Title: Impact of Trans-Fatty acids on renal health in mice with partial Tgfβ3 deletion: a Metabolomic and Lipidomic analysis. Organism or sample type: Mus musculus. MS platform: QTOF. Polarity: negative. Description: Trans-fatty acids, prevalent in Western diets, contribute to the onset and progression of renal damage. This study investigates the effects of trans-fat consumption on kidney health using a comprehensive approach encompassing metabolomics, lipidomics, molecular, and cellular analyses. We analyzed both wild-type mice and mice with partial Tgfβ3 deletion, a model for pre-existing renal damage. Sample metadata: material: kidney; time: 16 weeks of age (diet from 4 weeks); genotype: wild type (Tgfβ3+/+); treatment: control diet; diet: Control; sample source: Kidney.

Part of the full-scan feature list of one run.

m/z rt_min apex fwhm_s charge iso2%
204.854 36.09 1.3e3 136 - -
893.506 36.09 1.3e3 177 - -
435.813 36.09 1.2e3 65 - -
566.720 36.09 1.1e3 109 - -
59.960 36.12 2.5e3 113 - -
292.983 36.12 2.0e3 8 - -
232.813 36.12 1.5e3 98 - -
1257.367 36.12 1.0e3 32 - -
143.937 36.16 1.0e3 25 - -
128.891 36.17 3.1e3 12 - -
655.673 36.17 1.4e3 243 - -
881.596 36.17 1.4e3 162 - -
835.609 36.17 1.1e3 25 - -
176.862 36.19 1.3e3 16 - -
322.793 36.19 1.1e3 33 - -
319.801 36.21 3.2e3 197 - -
657.667 36.22 2.5e3 156 - -
587.740 36.24 1.3e3 136 - -
215.790 36.26 2.6e3 121 - -
951.529 36.26 1.5e3 149 - -
749.646 36.26 1.1e3 24 - -
391.731 36.27 1.8e3 164 - -
527.719 36.29 2.5e3 185 - -
820.583 36.29 1.4e3 162 - -
735.666 36.29 1.1e3 42 - -
805.598 36.31 3.0e3 153 - -
146.884 36.31 2.5e3 184 - -
321.802 36.32 2.2e3 229 - -
552.649 36.32 1.4e3 126 - -
1138.426 36.34 1.2e3 10 - -
234.863 36.34 1.1e3 31 - -
127.886 36.36 3.6e3 252 - -
134.916 36.36 1.3e3 23 - -
714.650 36.37 2.3e3 114 - -
261.871 36.37 2.2e3 186 - -
433.726 36.37 1.2e3 85 - -
441.810 36.37 1.1e3 25 - -
76.950 36.37 1.0e3 10 - -
361.799 36.37 1.0e3 8 - -
335.794 36.39 2.5e3 171 - -
247.813 36.39 1.1e3 71 - -
177.957 36.39 1.1e3 33 - -
529.714 36.41 1.1e3 26 - -
131.890 36.42 1.5e3 106 - -
255.010 36.42 1.3e3 28 - -
1138.439 36.42 1.1e3 13 - -
717.678 36.44 2.0e3 6 - -
602.720 36.44 1.5e3 175 - -
176.861 36.44 1.2e3 11 - -
339.201 36.46 1.0e3 13 - -
496.714 36.47 2.0e3 160 - -
274.733 36.47 1.2e3 33 - -
148.918 36.47 1.1e3 71 - -
523.721 36.49 2.8e3 162 - -
159.983 36.51 1.1e3 21 - -
644.715 36.51 1.1e3 126 - -
166.994 36.52 1.1e3 13 - -
275.798 36.54 1.1e3 41 - -
456.790 36.56 1.4e3 165 - -
380.792 36.56 1.4e3 65 - -
677.644 36.56 1.3e3 135 - -
865.616 36.57 1.2e3 141 - -
461.001 36.57 1.1e3 22 - -
218.808 36.59 1.3e3 7 - -
437.730 36.59 1.1e3 77 - -
788.575 36.61 2.5e3 193 - -
292.996 36.61 1.3e3 8 - -
542.747 36.61 1.1e3 18 - -
823.575 36.62 1.4e3 180 - -
248.879 36.64 2.3e3 9 - -
642.645 36.64 2.2e3 156 - -
361.799 36.64 1.2e3 14 - -
605.712 36.64 1.1e3 10 - -
435.721 36.66 3.8e3 182 - -
293.877 36.66 2.8e3 211 - -
379.786 36.67 2.7e3 194 - -
615.714 36.67 2.0e3 191 - -
158.882 36.67 1.2e3 19 - -
918.579 36.67 1.2e3 48 - -
720.643 36.67 1.1e3 97 - -
1214.374 36.67 1.1e3 32 - -
718.648 36.71 2.3e3 174 - -
176.860 36.71 1.4e3 95 - -
1185.429 36.71 1.1e3 12 - -
717.645 36.72 1.4e3 60 - -
274.800 36.72 1.1e3 10 - -
247.814 36.72 1.0e3 17 - -
292.802 36.74 1.2e3 16 - -
317.730 36.74 1.2e3 101 - -
527.815 36.74 1.2e3 16 - -
272.866 36.74 1.1e3 16 - -
454.789 36.79 3.8e3 202 - -
231.806 36.79 1.8e3 206 - -
218.811 36.81 1.5e3 28 - -
245.801 36.82 3.0e3 191 - -
786.580 36.82 1.4e3 148 - -
729.676 36.84 1.1e3 81 - -
862.575 36.86 1.2e3 35 - -
323.886 36.87 1.4e3 34 - -
159.983 36.87 1.2e3 11 - -
296.864 36.87 1.1e3 38 - -
176.864 36.87 1.1e3 11 - -
332.721 36.87 1.1e3 59 - -
348.733 36.87 1.1e3 5 - -
395.780 36.89 1.2e3 119 - -
435.813 36.91 1.1e3 20 - -
128.892 36.92 2.8e3 42 - -
322.790 36.92 1.2e3 17 - -
234.863 36.92 1.1e3 61 - -
92.902 36.94 1.1e3 10 - -
426.888 36.94 1.1e3 37 - -
323.797 36.94 1.0e3 9 - -
440.760 36.96 1.5e3 224 - -
76.950 36.96 1.2e3 23 - -
209.928 36.96 1.1e3 10 - -
292.981 37.01 2.5e3 56 - -
433.726 37.01 1.1e3 75 - -
292.800 37.01 1.1e3 14 - -
275.800 37.04 1.1e3 11 - -
467.837 37.04 1.1e3 73 - -
382.988 37.06 1.1e3 35 - -
717.645 37.07 1.4e3 93 - -
218.812 37.12 1.6e3 64 - -
747.652 37.14 1.5e3 199 - -
274.862 37.14 1.2e3 68 - -
182.897 37.16 1.3e3 24 - -
132.922 37.16 1.1e3 44 - -
248.808 37.17 1.5e3 113 - -
323.887 37.21 1.4e3 30 - -
500.911 37.21 1.1e3 17 - -
232.812 37.21 1.1e3 15 - -
220.869 37.24 1.4e3 211 - -
222.973 37.24 1.1e3 43 - -
247.813 37.36 1.1e3 49 - -
1066.502 37.37 1.1e3 9 - -
166.995 37.44 1.2e3 47 - -
729.676 37.44 1.1e3 55 - -
232.813 37.44 1.1e3 10 - -
274.862 37.46 1.1e3 7 - -
76.950 37.46 1.0e3 19 - -
435.813 37.49 1.0e3 15 - -
521.773 37.52 1.1e3 15 - -
482.721 37.54 1.3e3 33 - -
618.738 37.54 1.0e3 35 - -
326.835 37.57 1.2e3 24 - -
361.799 37.57 1.1e3 48 - -
605.712 37.64 1.1e3 11 - -
128.892 37.67 2.1e3 20 - -
760.671 37.74 1.0e3 47 - -
264.865 37.76 1.7e3 46 - -
232.813 37.77 1.3e3 9 - -
204.854 37.82 1.1e3 70 - -
380.792 37.87 1.1e3 66 - -
253.919 37.96 1.2e3 48 - -
530.026 37.99 1.1e3 16 - -
230.799 38.06 1.1e3 87 - -
770.644 38.06 1.1e3 117 - -
441.811 38.07 1.0e3 22 - -
128.892 38.12 1.8e3 18 - -
266.969 38.17 1.1e3 9 - -
278.899 38.21 1.5e3 16 - -
566.720 38.21 1.1e3 37 - -
415.003 38.22 1.1e3 43 - -
467.834 38.24 1.0e3 6 - -
297.153 38.24 1.0e3 24 - -
292.997 38.27 1.6e3 27 - -
292.884 38.29 1.6e3 14 - -
275.797 38.32 1.1e3 14 - -
342.845 38.34 1.3e3 10 - -
324.836 38.36 1.2e3 110 - -
323.895 38.37 1.1e3 28 - -
292.980 38.41 2.5e3 93 - -
248.877 38.46 1.4e3 25 - -
339.867 38.47 1.3e3 58 - -
292.997 38.49 1.5e3 18 - -
339.864 38.49 1.3e3 18 - -
131.893 38.51 1.4e3 15 - -
720.644 38.51 1.0e3 78 - -
292.869 38.54 2.1e3 13 - -
292.884 38.54 1.6e3 13 - -
456.790 38.56 1.1e3 76 - -
324.836 38.67 1.2e3 65 - -
131.895 38.69 1.6e3 89 - -
717.687 38.71 1.2e3 24 - -
292.983 38.72 2.3e3 5 - -
229.011 38.74 1.1e3 22 - -
307.970 38.79 1.0e3 20 - -
292.886 38.84 1.5e3 7 - -
130.941 38.86 1.1e3 23 - -
132.921 38.87 1.2e3 24 - -
690.671 38.89 1.1e3 31 - -
218.979 38.91 1.0e3 50 - -
253.922 38.92 1.5e3 14 - -
342.844 38.94 1.1e3 21 - -
222.973 38.94 1.1e3 69 - -
292.981 38.99 2.2e3 65 - -
353.201 39.01 1.3e3 142 - -
236.951 39.09 1.8e3 74 - -
292.886 39.12 1.3e3 9 - -
248.877 39.14 1.3e3 30 - -
